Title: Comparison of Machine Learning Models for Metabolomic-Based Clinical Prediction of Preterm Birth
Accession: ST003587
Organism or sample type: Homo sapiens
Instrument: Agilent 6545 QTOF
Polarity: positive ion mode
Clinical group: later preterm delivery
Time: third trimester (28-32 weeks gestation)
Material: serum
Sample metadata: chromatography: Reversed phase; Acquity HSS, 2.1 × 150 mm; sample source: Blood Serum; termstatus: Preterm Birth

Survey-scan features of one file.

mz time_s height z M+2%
254.099 531 1.4e3 2 -
339.213 531 1.2e3 - -
172.169 531 1.3e3 - -
404.218 531 4.0e2 - -
471.144 531 3.8e2 - -
483.302 532 3.7e2 - -
160.562 532 6.9e2 - -
359.221 533 3.5e2 - -
296.161 534 3.2e2 - -
651.427 534 1.3e3 - -
267.192 535 3.5e2 - -
564.347 535 3.8e2 - -
279.192 535 3.3e2 - -
251.197 535 8.4e2 - -
247.167 536 1.2e3 - -
267.156 536 4.6e2 - -
652.430 536 4.3e2 - -
411.204 536 1.2e3 - -
271.086 536 7.9e2 - -
297.110 536 6.3e2 - -
243.089 536 4.4e2 - -
92.006 536 3.3e2 - -
299.080 536 1.4e3 - -
140.068 536 1.1e3 - -
238.111 536 8.8e2 - -
197.084 536 7.4e2 - -
323.146 536 6.4e2 - -
244.129 536 6.2e2 - -
325.161 536 5.3e2 - -
143.958 536 5.1e2 - -
644.402 536 4.2e2 - -
542.334 536 4.2e2 2 -
203.102 536 4.1e2 - -
353.193 536 3.9e2 - -
607.401 537 2.0e3 1 -
281.208 537 6.4e2 - -
341.156 537 5.2e2 - -
285.147 537 4.4e2 - -
380.254 537 4.3e2 - -
221.151 537 3.7e2 - -
284.116 537 3.3e2 - -
241.177 537 1.2e3 - -
278.208 537 1.0e3 - -
209.189 538 7.0e2 - -
520.320 539 6.7e2 - -
177.006 539 3.4e2 - -
395.229 539 5.8e2 - -
460.268 540 2.0e3 1 -
851.395 540 1.7e3 1 -
622.388 540 4.1e2 2 -
214.917 540 3.4e2 - -
234.148 540 8.3e2 - -
227.083 540 6.5e2 - -
119.086 540 4.5e2 - -
520.822 540 4.2e2 - -
564.378 541 6.9e2 - -
490.289 541 4.5e2 - -
468.307 541 1.1e3 - -
295.189 541 8.4e2 - -
64.016 541 3.9e2 - -
187.586 542 5.4e2 - -
167.013 542 3.8e2 - -
498.307 542 9.3e2 2 -
569.328 542 6.2e2 - -
253.631 542 5.6e2 - -
323.159 542 5.1e2 - -
297.239 542 3.8e2 - -
186.185 542 3.3e2 - -
476.796 542 5.9e2 - -
255.192 542 3.6e2 - -
122.963 543 3.4e2 - -
176.143 543 1.0e3 - -
497.270 543 8.3e2 - -
578.362 543 4.5e2 - -
600.375 543 4.0e2 - -
239.162 544 5.5e2 - -
140.951 544 3.3e2 - -
473.816 545 3.8e2 - -
619.401 545 3.6e2 - -
290.208 545 3.4e2 - -
547.344 545 5.5e2 - -
265.572 545 4.0e2 - -
279.192 546 4.6e2 - -
476.294 546 1.3e3 - -
520.351 546 6.8e2 - -
335.218 546 3.3e2 - -
405.223 547 4.2e2 - -
190.159 547 1.3e3 - -
451.163 547 6.6e2 - -
251.163 547 5.1e2 - -
307.223 547 4.2e2 - -
451.803 548 4.0e2 - -
454.281 548 1.7e3 2 -
276.194 548 8.5e2 - -
473.145 548 7.5e2 - -
337.234 548 4.8e2 - -
497.270 548 4.5e2 - -
323.146 548 3.8e2 - -
278.638 550 4.5e2 - -
293.207 550 4.2e2 - -
112.956 550 3.9e2 - -
425.213 550 1.1e3 - -
429.791 550 4.0e2 - -
518.323 550 9.7e2 - -
556.349 550 3.7e2 - -
615.381 550 3.5e2 2 -
540.304 550 3.4e2 - -
841.545 550 3.3e2 - -
167.013 551 4.1e2 - -
255.157 551 3.7e2 - -
432.268 551 1.8e3 2 -
495.189 552 4.6e2 - -
365.171 552 1.5e3 1 -
542.323 552 6.0e2 - -
534.336 552 3.4e2 - -
242.117 553 1.1e3 - -
445.278 553 8.9e2 - -
797.520 553 5.3e2 - -
324.141 553 4.3e2 - -
92.005 553 3.5e2 - -
427.268 553 3.6e2 - -
445.198 554 3.4e2 - -
140.951 554 3.3e2 - -
235.166 554 5.3e2 - -
319.186 554 4.4e2 - -
78.999 554 3.3e2 - -
410.255 554 1.9e3 2 -
397.254 555 2.0e3 1 -
593.367 555 6.0e2 - -
511.286 555 5.5e2 - -
407.778 556 3.7e2 - -
571.354 556 8.1e2 - -
388.744 556 7.0e2 - -
227.201 557 1.4e3 - -
214.918 557 4.2e2 - -
388.242 557 1.6e3 - -
753.495 557 1.0e3 1 -
593.869 557 3.7e2 - -
70.494 557 3.3e2 - -
305.208 558 7.8e2 - -
279.193 558 3.9e2 - -
571.856 558 5.0e2 - -
279.098 559 7.5e2 - -
679.459 559 1.2e3 1 -
549.341 560 1.1e3 - -
267.192 560 5.1e2 - -
383.166 561 4.8e2 - -
266.638 561 7.0e2 - -
110.008 561 3.4e2 - -
494.322 561 1.7e3 1 -
709.469 561 1.7e3 1 -
516.305 561 6.2e2 - -
366.229 561 6.0e2 - -
546.863 562 3.5e2 - -
365.171 562 1.3e3 1 -
138.980 562 3.7e2 - -
527.830 563 8.6e2 - -
549.843 563 6.6e2 - -
415.209 563 4.9e2 - -
511.287 564 5.8e2 - -
353.228 564 4.2e2 - -
527.329 564 1.7e3 1 -
524.850 565 4.2e2 - -
110.008 565 3.3e2 - -
274.180 566 1.5e3 - -
505.817 566 1.0e3 - -
78.999 566 3.8e2 - -
439.263 566 3.5e2 - -
439.229 566 1.6e3 1 -
178.088 566 1.0e3 - -
666.445 566 7.7e2 - -
220.133 566 7.3e2 - -
291.156 566 7.3e2 - -
228.101 566 6.8e2 - -
157.575 566 6.4e2 - -
329.207 566 4.3e2 - -
234.185 566 4.1e2 - -
211.127 566 4.0e2 - -
161.096 566 1.9e3 - -
401.173 566 1.4e3 1 -
366.164 566 1.4e3 - -
259.168 566 1.1e3 - -
336.194 566 9.2e2 2 -
217.158 566 6.8e2 - -
360.147 566 6.7e2 - -
367.169 566 5.7e2 - -
279.192 566 4.5e2 - -
421.116 566 3.7e2 - -
607.384 566 3.3e2 - -
505.315 567 2.0e3 - -
298.177 567 1.5e3 1 -
418.164 567 9.3e2 - -
258.080 567 6.0e2 - -
573.364 567 4.8e2 - -
237.146 567 3.7e2 - -
57.069 567 5.6e2 - -
391.187 567 4.0e2 - -
367.208 567 7.0e2 - -
502.838 567 5.1e2 - -
299.105 567 3.6e2 - -
485.145 568 5.2e2 - -
305.208 568 8.9e2 - -
506.317 568 4.1e2 - -
478.292 568 4.0e2 - -
295.187 569 4.3e2 - -
112.955 569 3.5e2 - -
92.006 569 3.3e2 - -
644.903 570 3.9e2 - -
249.182 570 1.8e3 - -
387.270 570 5.2e2 - -
359.218 570 7.4e2 - -
346.132 571 1.5e3 - -
368.114 571 1.2e3 - -
215.582 571 5.5e2 - -
348.130 571 9.1e2 - -
370.111 571 7.1e2 - -
332.137 571 4.4e2 - -
157.083 571 1.1e3 - -
341.207 571 9.5e2 - -
472.311 571 3.7e2 - -
483.804 572 1.2e3 2 -
481.326 572 3.6e2 - -
644.401 572 5.2e2 - -
480.824 573 5.3e2 - -
288.633 573 4.0e2 - -
167.013 573 3.4e2 - -
462.292 573 4.3e2 - -
209.154 574 5.2e2 - -
482.323 574 4.7e2 - -
357.277 574 4.4e2 - -
200.201 574 5.2e2 - -
622.890 575 6.2e2 - -
383.166 575 4.4e2 - -
544.338 575 1.4e3 1 -
291.647 575 7.6e2 - -
566.320 575 5.2e2 - -
458.811 575 6.8e2 2 -
92.006 575 3.5e2 - -
622.389 576 7.5e2 - -
284.331 576 4.0e2 - -
279.156 576 1.2e3 - -
347.160 576 1.2e3 - -
168.578 576 6.6e2 - -
450.298 576 5.5e2 - -
189.091 576 4.9e2 - -
250.179 577 4.9e2 - -
461.791 577 1.3e3 - -
481.276 577 4.0e2 - -
311.127 577 3.7e2 - -
285.101 578 3.6e2 - -
485.308 578 3.3e2 - -
600.877 578 6.8e2 - -
367.208 578 3.5e2 - -
70.494 578 3.3e2 - -
291.231 578 1.3e3 1 -
500.273 578 8.8e2 - -
258.623 578 8.1e2 - -
313.096 578 6.0e2 - -
235.168 578 4.9e2 - -
359.218 578 3.8e2 - -
572.435 578 3.6e2 - -
179.106 579 9.9e2 - -
526.300 579 8.8e2 - -
123.044 579 4.5e2 - -
126.961 579 3.8e2 - -
578.392 580 8.4e2 - -
436.798 580 6.7e2 - -
855.563 580 5.1e2 - -
270.623 580 4.9e2 - -
138.979 580 4.0e2 - -
110.008 580 3.3e2 - -
578.363 580 1.4e3 - -
502.291 580 2.1e3 1 -
600.376 580 1.1e3 - -
524.273 580 5.8e2 - -
439.778 581 1.3e3 2 -
428.286 581 3.7e2 - -
271.137 581 4.5e2 - -
347.217 582 4.1e2 - -
568.337 583 1.1e3 1 -
578.864 583 8.1e2 2 -
200.201 583 6.2e2 - -
271.657 583 4.6e2 - -
539.312 583 1.7e3 2 -
287.632 583 6.8e2 - -
590.320 583 6.6e2 - -
105.953 583 3.6e2 - -
610.307 583 1.1e3 1 -
289.631 583 8.9e2 - -
621.280 583 6.7e2 1 -
256.196 583 4.5e2 - -
575.884 583 4.0e2 - -
288.632 584 1.7e3 2 -
627.297 584 1.4e3 1 -
604.290 584 8.9e2 - -
287.130 584 7.5e2 - -
305.135 584 3.8e2 - -
330.117 584 3.6e2 - -
551.311 584 6.4e2 2 -
619.255 584 4.3e2 - -
811.537 584 8.6e2 1 -
299.218 584 6.0e2 - -
642.245 584 3.5e2 - -
300.632 585 4.5e2 - -
347.179 585 3.7e2 - -
556.349 586 1.7e3 2 -
523.345 586 4.7e2 - -
417.764 586 1.2e3 - -
368.193 586 4.5e2 - -
414.785 586 4.8e2 - -
219.195 587 9.4e2 - -
291.192 587 6.4e2 - -
557.352 587 3.7e2 - -
307.166 587 6.1e2 - -
314.341 587 4.4e2 - -
339.192 587 4.0e2 - -
255.174 587 3.7e2 - -
273.109 588 2.1e3 1 -
553.871 588 5.4e2 2 -
411.270 588 1.8e3 1 -
327.213 588 3.6e2 - -
377.171 588 3.5e2 - -
454.290 589 4.5e2 - -
352.198 589 5.0e2 - -
348.164 589 3.6e2 - -
485.962 589 3.6e2 - -
70.494 590 3.3e2 - -
767.511 590 1.4e3 1 -
395.752 590 9.7e2 - -
279.194 590 8.1e2 - -
737.500 590 6.2e2 - -
531.858 590 5.8e2 2 -
99.969 590 3.7e2 - -
391.163 591 5.3e2 - -
263.198 592 5.0e2 - -
535.338 592 5.0e2 - -
673.422 592 4.4e2 - -
138.980 594 4.4e2 - -
182.961 594 4.1e2 - -
651.911 594 5.4e2 - -
267.647 594 1.8e3 2 -
456.612 594 3.7e2 - -
509.845 595 7.8e2 - -
340.216 595 3.5e2 - -
518.320 595 1.7e3 1 -
501.332 595 4.9e2 - -
373.237 595 6.9e2 - -
315.194 597 9.1e2 - -
218.106 597 6.5e2 - -
99.969 597 3.3e2 - -
723.485 597 2.0e3 1 -
435.134 597 3.3e2 - -
489.338 597 1.5e3 - -
274.180 597 1.1e3 - -
197.593 597 6.0e2 - -
513.325 597 5.9e2 - -
381.224 597 4.7e2 - -
408.121 597 4.2e2 - -
368.217 597 3.3e2 - -
349.168 598 7.9e2 2 -
165.075 598 7.2e2 - -
195.095 598 6.9e2 - -
400.125 598 6.3e2 - -
203.107 598 5.7e2 - -
421.745 598 5.6e2 - -
332.137 598 5.6e2 - -
165.054 598 5.2e2 - -
510.347 598 4.5e2 - -
249.184 598 1.8e3 1 -
546.353 598 3.9e2 - -
177.080 598 3.8e2 - -
253.143 598 3.3e2 - -
332.221 598 1.6e3 1 -
670.314 598 6.8e2 - -
651.409 598 6.5e2 - -
313.157 598 5.6e2 - -
449.148 599 1.3e3 - -
410.147 599 8.1e2 - -
370.257 599 5.7e2 - -
639.385 599 5.5e2 1 -
221.117 599 5.1e2 - -
186.089 599 8.5e2 - -
479.319 599 5.0e2 - -
630.400 599 3.6e2 - -
487.832 600 8.5e2 - -
351.213 600 5.5e2 - -
626.918 600 3.6e2 - -
305.208 600 4.2e2 - -
70.494 600 3.5e2 - -
629.396 601 1.1e3 2 -
139.987 601 3.9e2 - -
70.991 601 1.4e3 - -
100.076 601 3.4e2 - -
539.317 602 1.1e3 1 -
476.273 602 1.0e3 - -
246.623 602 6.6e2 - -
145.955 602 3.6e2 - -
184.003 602 3.8e2 - -
488.334 603 4.1e2 - -
261.182 603 3.8e2 - -
